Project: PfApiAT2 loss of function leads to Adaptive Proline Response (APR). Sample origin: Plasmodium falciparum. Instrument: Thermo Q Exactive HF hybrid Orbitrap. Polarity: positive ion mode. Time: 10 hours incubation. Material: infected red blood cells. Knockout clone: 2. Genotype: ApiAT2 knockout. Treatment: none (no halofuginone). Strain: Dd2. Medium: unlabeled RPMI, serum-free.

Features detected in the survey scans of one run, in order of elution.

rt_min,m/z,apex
6.45,102.128,1.2e6
6.45,248.200,6.8e5
6.45,476.306,5.0e5
6.45,310.035,2.6e5
6.45,667.478,2.5e5
6.47,183.024,6.3e5
6.47,285.289,4.6e5
6.47,181.025,1.2e6
6.47,102.128,1.2e6
6.47,270.105,3.4e5
6.48,101.071,2.2e6
6.48,385.378,6.2e5
6.48,703.506,4.1e5
6.48,83.060,1.8e6
6.48,247.166,3.1e5
6.48,187.218,3.1e5
6.48,111.092,2.6e5
6.49,182.985,2.6e5
6.50,83.060,1.7e6
6.50,75.100,2.9e5
6.50,101.071,2.4e6
6.50,146.165,9.3e5
6.50,125.107,7.2e5
6.50,116.107,3.6e5
6.52,101.071,2.3e6
6.52,156.138,4.9e5
6.52,163.133,1.1e6
6.52,214.100,2.6e5
6.52,118.065,6.9e5
6.52,87.055,3.6e5
6.53,171.149,8.6e5
6.53,108.081,8.2e5
6.53,369.084,7.6e5
6.53,187.218,2.6e5
6.53,186.214,4.5e5
6.53,170.081,4.4e5
6.53,214.079,3.1e5
6.54,186.218,8.2e5
6.55,186.232,3.2e5
6.55,147.076,7.9e5
6.56,83.060,1.0e6
6.56,186.215,4.5e5
6.56,214.081,3.6e5
6.56,794.604,2.6e6
6.56,780.632,2.9e5
6.57,792.588,1.4e6
6.57,790.573,5.6e5
6.57,164.091,5.1e5
6.57,92.844,2.6e5
6.58,92.732,5.2e5
6.58,780.588,5.2e5
6.58,90.177,9.2e5
6.58,754.616,2.8e5
6.59,93.068,5.4e5
6.59,131.162,3.2e5
6.60,90.065,2.1e6
6.60,92.956,1.1e6
6.60,90.064,7.2e5
6.60,186.218,4.9e5
6.60,92.954,3.9e5
6.60,89.841,1.6e6
6.60,90.177,9.5e5
6.60,89.840,6.6e5
6.60,764.557,5.2e5
6.60,90.175,3.2e5
6.60,454.388,2.7e5
6.60,83.060,7.7e5
6.60,114.066,3.8e5
6.60,89.729,2.7e5
6.61,796.618,2.1e6
6.61,89.953,7.9e5
6.61,89.618,6.1e5
6.61,778.571,4.2e5
6.61,89.951,3.1e5
6.61,86.951,1.1e6
6.61,86.949,3.6e5
6.61,87.399,3.6e5
6.62,796.582,2.0e6
6.62,770.602,9.9e5
6.62,752.556,9.9e5
6.62,87.062,6.4e5
6.62,90.289,4.2e5
6.62,738.541,3.3e5
6.62,750.540,2.4e5
6.63,772.619,8.1e5
6.63,794.567,1.0e6
6.63,87.175,3.7e5
6.63,90.401,2.6e5
6.64,83.060,4.4e5
6.64,87.622,2.6e6
6.64,87.398,1.9e6
6.64,86.951,1.8e6
6.64,87.397,7.9e5
6.64,87.062,7.8e5
6.64,87.732,4.7e5
6.64,788.673,3.3e5
6.64,87.061,3.1e5
6.64,756.587,2.5e5
6.64,768.587,2.7e6
6.64,758.603,7.5e5
6.64,86.727,4.8e5
6.64,740.557,3.5e5
6.64,276.101,2.6e5
6.65,742.573,2.1e6
6.65,798.597,1.1e6
6.65,450.357,3.8e5
6.65,87.621,1.3e6
6.65,84.619,3.0e5
6.66,140.143,5.1e5
6.66,141.958,2.6e5
6.67,87.510,1.7e6
6.67,87.175,1.2e6
6.68,87.734,2.7e6
6.68,87.733,7.9e5
6.68,87.286,6.8e5
6.68,87.846,6.2e5
6.68,197.152,3.5e5
6.68,730.572,2.0e6
6.68,84.284,6.7e5
6.70,84.284,1.7e6
6.70,86.065,5.3e5
6.71,84.283,6.1e5
6.71,118.065,5.5e5
6.71,728.557,4.2e5
6.71,770.567,7.4e5
6.71,716.557,6.9e5
6.72,84.731,1.1e6
6.72,761.557,1.0e6
6.72,182.985,4.9e5
6.72,777.611,3.5e5
6.72,84.618,1.9e6
6.72,758.510,4.1e5
6.72,190.395,3.1e5
6.72,141.958,2.6e5
6.73,190.144,6.9e5
6.73,84.060,3.0e5
6.73,168.906,2.5e5
6.73,82.950,2.5e5
6.73,231.116,6.2e5
6.74,184.073,2.2e6
6.75,84.060,4.9e5
6.75,81.616,4.6e5
6.76,81.393,2.1e6
6.76,424.341,7.0e5
6.76,744.552,2.6e6
6.76,82.951,7.3e5
6.76,414.357,6.7e5
6.76,83.062,2.8e5
6.76,704.556,2.6e5
6.77,81.729,1.9e6
6.77,81.505,9.9e5
6.77,84.732,3.9e5
6.77,792.602,2.4e5
6.78,81.729,2.7e6
6.78,718.573,7.7e5
6.78,81.840,4.9e5
6.78,791.598,4.6e5
6.78,183.640,3.8e5
6.78,768.549,3.7e5
6.78,81.170,3.2e5
6.78,753.524,3.1e5
6.78,690.540,3.0e5
6.78,72.081,3.0e5
6.78,754.533,1.7e6
6.78,770.057,2.5e5
6.79,718.536,2.3e6
6.79,81.616,2.0e6
6.79,793.615,9.8e5
6.79,81.392,5.8e5
6.79,723.561,2.9e5
6.79,168.174,2.7e5
6.79,146.165,1.3e6
6.79,101.071,7.7e5
6.79,752.518,2.5e5
6.80,769.553,3.2e5
6.80,757.049,2.5e5
6.80,728.520,2.5e6
6.80,742.536,9.9e5
6.80,118.065,6.3e5
6.80,80.060,5.0e5
6.80,774.561,3.7e5
6.80,186.218,3.6e5
6.81,166.086,1.6e6
6.81,78.503,1.0e6
6.81,164.092,6.4e5
6.81,78.502,4.1e5
6.81,78.614,4.1e5
6.81,422.325,3.2e5
6.81,159.030,3.2e5
6.81,726.503,2.8e5
6.81,178.134,2.7e5
6.82,120.081,1.3e6
6.82,398.326,4.7e5
6.82,83.060,4.7e5
6.82,765.583,4.4e5
6.82,798.562,2.7e5
6.83,130.050,4.0e5
6.83,371.326,8.2e5
6.83,692.520,8.0e5
6.83,127.125,5.4e5
